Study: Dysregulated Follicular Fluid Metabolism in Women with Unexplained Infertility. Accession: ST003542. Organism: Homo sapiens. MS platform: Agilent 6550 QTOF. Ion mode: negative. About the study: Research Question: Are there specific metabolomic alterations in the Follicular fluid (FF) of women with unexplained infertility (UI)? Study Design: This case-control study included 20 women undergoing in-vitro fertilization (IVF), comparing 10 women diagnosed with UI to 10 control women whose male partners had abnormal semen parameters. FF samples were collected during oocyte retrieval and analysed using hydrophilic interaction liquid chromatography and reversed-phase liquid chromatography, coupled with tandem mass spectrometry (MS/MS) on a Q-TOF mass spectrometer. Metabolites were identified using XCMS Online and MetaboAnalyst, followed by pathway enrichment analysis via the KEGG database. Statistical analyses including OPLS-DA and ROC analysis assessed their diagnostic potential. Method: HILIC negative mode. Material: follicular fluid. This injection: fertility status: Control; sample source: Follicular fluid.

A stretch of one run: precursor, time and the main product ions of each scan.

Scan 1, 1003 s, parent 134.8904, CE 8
100.922: 33, 112.109: 4, 134.889: 100

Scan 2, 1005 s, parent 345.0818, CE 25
111.057: 21, 118.024: 19, 118.992: 15, 119.013: 94, 120.016: 24, 161.006: 24, 188.994: 20, 201.112: 23, 237.033: 20, 245.071: 16, 245.091: 23, 246.086: 17, 249.023: 16, 250.008: 15, 253.033: 43, 254.026: 19, 256.978: 19, 345.082: 100

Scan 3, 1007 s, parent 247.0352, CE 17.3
120.019: 20, 133.027: 63, 134.043: 34, 154.923: 38, 163.037: 74, 175.023: 80, 200.938: 40, 202.001: 90, 203.819: 65, 218.019: 40, 221.130: 31, 230.036: 100

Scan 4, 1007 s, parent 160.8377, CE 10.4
117.032: 10, 118.024: 12, 118.976: 11, 140.992: 8, 160.836: 100

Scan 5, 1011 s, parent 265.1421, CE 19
101.020: 9, 118.028: 7, 147.017: 8, 150.037: 4, 168.853: 8, 182.984: 9, 187.090: 5, 197.992: 7, 201.051: 8, 204.981: 8, 205.011: 5, 206.980: 6, 214.047: 5, 216.977: 9, 221.052: 4, 223.169: 5, 245.988: 12, 265.138: 100

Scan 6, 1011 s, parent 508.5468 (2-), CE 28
118.025: 18, 170.617: 7, 395.018: 6, 412.064: 7, 420.064: 30, 420.566: 30, 421.073: 13, 485.070: 6, 796.149: 8, 811.104: 8, 811.137: 12, 812.144: 15, 839.026: 6, 839.990: 6, 840.137: 100, 841.138: 91, 842.137: 26, 843.144: 7

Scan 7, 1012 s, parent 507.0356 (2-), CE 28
118.025: 3, 405.567: 3, 406.065: 3, 419.567: 3, 420.065: 23, 420.569: 13, 421.070: 4, 795.133: 4, 796.143: 4, 797.135: 3, 811.128: 4, 812.141: 6, 813.144: 4, 839.128: 5, 840.135: 100, 841.139: 37, 842.141: 11, 843.143: 3

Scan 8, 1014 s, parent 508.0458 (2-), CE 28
118.026: 7, 178.974: 6, 238.046: 7, 382.041: 5, 420.038: 6, 420.067: 18, 420.569: 7, 421.019: 5, 797.148: 8, 811.135: 6, 812.136: 7, 813.150: 5, 840.040: 14, 840.139: 100, 841.140: 57, 842.083: 6, 842.133: 9, 843.141: 5

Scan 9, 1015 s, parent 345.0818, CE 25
110.983: 16, 118.028: 14, 119.011: 100, 120.011: 20, 126.028: 19, 128.989: 26, 131.049: 15, 166.963: 19, 245.089: 31, 246.059: 22, 253.012: 26, 253.028: 22, 271.028: 17, 291.028: 19, 300.954: 17, 308.988: 18, 325.978: 14, 345.080: 79

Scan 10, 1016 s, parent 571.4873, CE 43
101.021: 84, 129.062: 66, 134.980: 50, 168.977: 41, 169.048: 39, 169.120: 40, 173.074: 78, 181.048: 100, 262.104: 61, 293.999: 57, 297.011: 41, 299.037: 46, 362.911: 51, 376.976: 66, 435.968: 54, 445.969: 41, 459.062: 54, 530.093: 50

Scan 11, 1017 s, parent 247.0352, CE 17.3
111.005: 100, 115.047: 63, 138.990: 41, 147.994: 65, 149.017: 75, 154.988: 99, 181.019: 55, 186.047: 94, 189.052: 34, 199.987: 69, 207.978: 56, 209.000: 58, 228.986: 52

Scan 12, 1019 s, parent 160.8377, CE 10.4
101.024: 19, 118.023: 98, 118.991: 24, 119.029: 100, 119.048: 21, 143.881: 27, 145.885: 75, 160.836: 90

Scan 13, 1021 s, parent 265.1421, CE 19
102.996: 2, 122.983: 1, 146.996: 3, 168.962: 1, 172.017: 2, 179.131: 3, 195.955: 2, 196.065: 2, 197.984: 2, 202.021: 3, 208.983: 2, 216.995: 2, 246.957: 2, 246.999: 2, 248.924: 1, 248.990: 4, 253.033: 1, 265.142: 100

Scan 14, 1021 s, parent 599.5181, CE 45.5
112.984: 68, 115.034: 97, 116.068: 77, 119.005: 97, 125.090: 68, 142.007: 77, 187.095: 81, 201.108: 87, 227.161: 79, 241.210: 81, 320.979: 100, 346.102: 83, 353.074: 83, 373.984: 83, 392.980: 74, 395.081: 89, 404.991: 70, 431.086: 65

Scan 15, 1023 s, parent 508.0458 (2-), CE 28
315.020: 7, 360.059: 5, 368.563: 5, 376.534: 5, 411.053: 6, 420.044: 9, 420.070: 27, 420.573: 17, 768.150: 6, 796.142: 5, 811.135: 7, 839.128: 6, 840.136: 100, 841.073: 5, 841.145: 43, 842.016: 5, 842.089: 6, 842.144: 16

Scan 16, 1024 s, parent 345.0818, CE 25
115.044: 13, 116.990: 11, 118.014: 21, 119.013: 100, 121.028: 14, 194.018: 14, 202.050: 14, 240.147: 13, 245.087: 34, 246.093: 28, 250.983: 23, 253.034: 21, 272.976: 17, 279.019: 11, 286.986: 12, 313.034: 10, 326.968: 16, 345.081: 54

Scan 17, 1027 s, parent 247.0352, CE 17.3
104.020: 85, 145.036: 6, 148.028: 38, 158.980: 21, 160.000: 41, 175.040: 38, 182.978: 9, 186.979: 46, 188.014: 48, 208.994: 100, 209.024: 6, 210.956: 42, 229.007: 28

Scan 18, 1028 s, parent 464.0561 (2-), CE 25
147.002: 24, 184.185: 23, 287.149: 19, 299.006: 18, 342.974: 35, 362.055: 18, 406.068: 21, 420.040: 24, 420.068: 29, 421.045: 20, 450.584: 18, 452.744: 19, 459.093: 18, 585.892: 20, 840.049: 28, 840.133: 100, 841.136: 44, 842.154: 22

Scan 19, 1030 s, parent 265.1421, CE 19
113.017: 2, 118.991: 3, 167.107: 2, 207.045: 2, 216.964: 4, 220.999: 6, 222.053: 4, 222.073: 1, 224.076: 2, 235.123: 1, 237.013: 3, 248.986: 4, 265.142: 100

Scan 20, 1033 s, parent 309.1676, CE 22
114.033: 3, 116.919: 4, 117.017: 5, 122.971: 11, 140.988: 4, 161.891: 4, 183.007: 100, 183.988: 7, 184.017: 28, 187.894: 4, 187.918: 5, 198.032: 3, 217.986: 5, 222.114: 4, 226.065: 3, 247.201: 3, 249.013: 4, 309.166: 75

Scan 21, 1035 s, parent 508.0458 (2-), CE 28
118.027: 13, 281.240: 6, 362.771: 7, 405.566: 9, 420.066: 45, 420.570: 26, 421.057: 7, 459.091: 8, 783.136: 8, 811.138: 20, 812.143: 15, 813.137: 12, 840.137: 100, 841.029: 12, 841.071: 19, 841.138: 66, 842.141: 16, 843.133: 8

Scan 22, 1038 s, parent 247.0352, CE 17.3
108.039: 85, 172.996: 49, 175.044: 100, 230.043: 95, 231.049: 39

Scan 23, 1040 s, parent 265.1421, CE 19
119.125: 1, 126.020: 2, 128.100: 2, 136.062: 2, 147.022: 3, 178.000: 1, 197.992: 3, 204.986: 1, 206.010: 1, 216.976: 2, 224.081: 3, 244.954: 1, 265.142: 100

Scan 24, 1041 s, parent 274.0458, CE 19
110.057: 61, 112.036: 98, 119.014: 39, 132.002: 78, 139.047: 80, 162.020: 88, 180.007: 40, 185.924: 66, 188.032: 61, 190.010: 52, 202.046: 90, 203.019: 49, 216.978: 43, 220.044: 40, 234.029: 32, 240.071: 100, 254.987: 53, 256.992: 39

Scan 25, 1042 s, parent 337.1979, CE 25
101.020: 7, 102.005: 5, 119.014: 7, 122.955: 6, 122.973: 12, 126.896: 5, 170.000: 10, 183.006: 100, 184.012: 29, 185.023: 6, 196.012: 5, 197.002: 6, 197.020: 6, 209.064: 7, 248.990: 7, 278.979: 5, 293.976: 6, 337.198: 55

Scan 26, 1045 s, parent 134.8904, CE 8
100.077: 1, 100.922: 11, 101.916: 19, 110.021: 13, 134.890: 100

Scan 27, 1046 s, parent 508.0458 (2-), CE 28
118.026: 9, 193.257: 7, 297.150: 6, 341.993: 5, 405.564: 5, 420.048: 14, 420.072: 19, 420.560: 15, 775.266: 6, 796.157: 9, 797.145: 7, 839.138: 6, 840.087: 23, 840.136: 100, 841.020: 7, 841.057: 12, 841.141: 64, 842.142: 16

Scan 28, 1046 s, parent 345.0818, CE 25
117.020: 13, 119.013: 100, 134.019: 19, 137.071: 20, 162.042: 17, 187.999: 13, 192.985: 13, 196.032: 19, 197.043: 16, 212.050: 19, 225.024: 16, 237.012: 20, 245.089: 43, 253.033: 38, 266.007: 14, 273.079: 18, 291.099: 23, 345.081: 40

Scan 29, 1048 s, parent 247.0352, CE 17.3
202.987: 100, 247.032: 13

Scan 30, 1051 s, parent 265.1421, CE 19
112.980: 7, 123.020: 7, 147.003: 9, 177.819: 1, 178.047: 10, 179.023: 2, 190.024: 6, 214.902: 3, 223.044: 14, 238.015: 5, 246.152: 3, 265.142: 100
